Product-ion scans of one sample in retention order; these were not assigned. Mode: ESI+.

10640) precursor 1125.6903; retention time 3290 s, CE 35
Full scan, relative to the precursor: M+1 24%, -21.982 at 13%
995.6262 6
996.6414 6
1038.7021 4
1039.6544 3
1066.5746 100
1067.6282 89
1096.6521 3
1097.6182 4
1106.5950 22
1107.6239 24

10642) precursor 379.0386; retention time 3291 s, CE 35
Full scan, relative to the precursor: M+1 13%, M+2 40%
310.0029 30
310.9907 100

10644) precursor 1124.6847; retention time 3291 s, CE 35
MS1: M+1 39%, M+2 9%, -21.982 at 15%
863.4722 2
994.6316 6
995.6710 7
1037.6689 3
1038.6355 3
1065.6816 83
1066.6292 100
1095.6420 2
1096.5815 4
1105.6162 21
1106.6011 23

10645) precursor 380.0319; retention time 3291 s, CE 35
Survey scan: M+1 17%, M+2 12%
311.9427 100

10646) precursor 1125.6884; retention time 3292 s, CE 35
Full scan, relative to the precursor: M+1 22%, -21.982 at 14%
995.5439 4
996.5573 7
1039.6595 4
1066.5812 57
1067.5985 100
1097.5850 3
1106.7415 13
1107.6696 24

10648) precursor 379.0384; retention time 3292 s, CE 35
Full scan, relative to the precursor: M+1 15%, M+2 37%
310.0146 28
310.9878 100

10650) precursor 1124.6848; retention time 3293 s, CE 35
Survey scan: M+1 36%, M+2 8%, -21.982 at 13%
864.5652 3
994.6150 5
995.5825 7
1038.6606 3
1065.6245 54
1066.6511 100
1096.6543 4
1105.6605 11
1106.7035 23

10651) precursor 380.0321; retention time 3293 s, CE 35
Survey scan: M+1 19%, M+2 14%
311.9280 100

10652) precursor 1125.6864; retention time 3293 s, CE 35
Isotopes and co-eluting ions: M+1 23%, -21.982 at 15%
864.5656 2
995.6835 9
996.6853 6
1038.6472 3
1039.6151 4
1065.9088 11
1066.6621 100
1067.6271 90
1096.5820 5
1097.6510 3
1106.6296 24
1107.6564 27

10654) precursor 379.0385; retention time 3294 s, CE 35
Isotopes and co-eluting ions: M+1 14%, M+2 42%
309.9727 31
310.9575 100

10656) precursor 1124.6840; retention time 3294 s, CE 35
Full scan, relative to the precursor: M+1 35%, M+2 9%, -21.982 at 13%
863.4349 3
864.4688 2
994.5381 7
995.5505 7
1037.6899 3
1038.6792 4
1065.6646 89
1066.6290 100
1067.6499 2
1095.6536 3
1096.5819 4
1105.7627 22
1106.6990 23

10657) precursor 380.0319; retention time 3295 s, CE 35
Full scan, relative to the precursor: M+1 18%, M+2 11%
311.9369 100

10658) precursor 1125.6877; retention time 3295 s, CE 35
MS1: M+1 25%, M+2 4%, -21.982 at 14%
864.5172 2
995.6279 7
996.6323 7
1038.5996 4
1039.6675 3
1066.0686 19
1066.7935 96
1067.6749 100
1096.6417 3
1097.6403 4
1106.5636 20
1107.6665 32

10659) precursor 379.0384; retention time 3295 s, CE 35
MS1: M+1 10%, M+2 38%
309.9996 29
310.9637 100

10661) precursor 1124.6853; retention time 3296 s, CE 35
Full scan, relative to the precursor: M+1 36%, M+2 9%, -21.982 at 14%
864.6097 2
994.5303 5
995.6699 8
1037.6404 2
1038.6428 5
1065.6223 77
1066.6177 100
1095.6423 4
1096.6328 3
1105.6550 17
1106.5992 26

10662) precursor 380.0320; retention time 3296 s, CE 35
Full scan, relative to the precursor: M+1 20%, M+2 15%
311.9200 100

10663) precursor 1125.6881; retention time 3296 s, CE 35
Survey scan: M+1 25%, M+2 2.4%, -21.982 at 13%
995.7013 4
996.6019 7
1039.6416 4
1066.0142 10
1066.8553 59
1067.6873 100
1068.5935 3
1097.7509 5
1106.6617 10
1107.6456 30

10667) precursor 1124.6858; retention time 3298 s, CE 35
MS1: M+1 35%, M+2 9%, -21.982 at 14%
864.5182 2
994.7041 4
995.6825 6
1038.5972 4
1065.6412 56
1066.5895 100
1095.6552 2
1096.6428 4
1105.6569 12
1106.6284 25

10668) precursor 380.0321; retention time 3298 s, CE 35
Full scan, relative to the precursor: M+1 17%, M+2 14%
311.9122 100

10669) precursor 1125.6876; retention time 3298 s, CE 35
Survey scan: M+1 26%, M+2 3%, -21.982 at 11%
995.5670 4
996.5519 7
1039.6138 4
1066.6058 66
1067.6082 100
1096.5323 2
1097.6128 5
1106.6407 12
1107.6315 28

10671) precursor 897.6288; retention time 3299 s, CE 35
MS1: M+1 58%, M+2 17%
476.3697 28
574.4990 32
588.8907 41
589.5424 39
592.0568 29
655.4934 35
767.5812 54
780.3077 70
784.5981 33
797.2637 37
811.4262 29
814.1832 34
863.6645 100
879.3410 39

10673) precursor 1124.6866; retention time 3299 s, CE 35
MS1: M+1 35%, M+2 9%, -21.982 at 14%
864.5387 3
994.5972 4
995.6066 6
1038.6840 3
1065.6558 41
1066.6266 100
1067.5278 3
1096.7605 3
1105.6299 8
1106.6545 24

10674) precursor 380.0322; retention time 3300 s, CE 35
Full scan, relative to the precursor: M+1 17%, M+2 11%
311.9167 100

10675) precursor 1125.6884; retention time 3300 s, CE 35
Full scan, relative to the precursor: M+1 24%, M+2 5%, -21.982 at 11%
995.7468 3
996.7268 7
1038.6711 2
1039.6260 5
1065.8820 5
1066.8158 56
1067.6765 100
1097.5427 5
1106.5442 10
1107.5922 29

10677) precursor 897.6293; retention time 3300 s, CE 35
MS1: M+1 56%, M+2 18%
358.2311 50
528.3604 30
573.3243 52
575.3998 52
588.6547 39
701.4416 39
742.5110 46
756.5760 67
766.8116 51
767.5067 24
815.9540 55
853.1928 42
878.9986 100
879.6526 51

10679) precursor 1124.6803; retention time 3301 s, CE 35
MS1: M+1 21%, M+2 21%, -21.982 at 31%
863.4885 2
994.5786 6
995.5458 6
1037.6315 3
1038.6062 3
1065.7975 100
1066.6470 85
1095.6143 3
1096.6648 4
1105.6448 17
1106.6125 25

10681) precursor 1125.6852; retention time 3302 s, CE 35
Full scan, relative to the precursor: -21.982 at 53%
864.5448 2
995.6068 7
996.5780 6
1038.5647 4
1039.6642 3
1065.9183 13
1066.6637 93
1067.6072 100
1096.5381 4
1097.6361 3
1106.5792 23
1107.6172 27

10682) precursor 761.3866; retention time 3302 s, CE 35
546.4918 29
622.3633 28
665.6099 32
670.7294 42
678.8834 38
679.8119 33
695.9804 17
697.9172 17
720.1519 19
728.8503 100
729.7831 50
743.4109 70
744.1949 16
752.1521 21

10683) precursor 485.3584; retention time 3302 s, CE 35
256.2524 34
317.1722 77
319.1205 25
321.3279 34
332.3171 62
372.2705 57
396.4116 94
422.4615 19
460.3971 26
470.8974 100

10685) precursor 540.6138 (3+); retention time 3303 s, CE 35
352.3376 10
462.5072 7
467.2671 4
508.8837 9
523.3074 2
524.0784 3
574.0994 21
680.0335 18
736.4774 100
737.1815 19
878.6155 8
1066.8793 2
1165.4260 7

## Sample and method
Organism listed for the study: Brassica oleracea var. capitata
Mass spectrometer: LTQ-FT (Thermo Fisher Scientific)
Sample: tissue: leaf; organism: Brassica oleracea var. capitata; cultivar: K7-705
Study: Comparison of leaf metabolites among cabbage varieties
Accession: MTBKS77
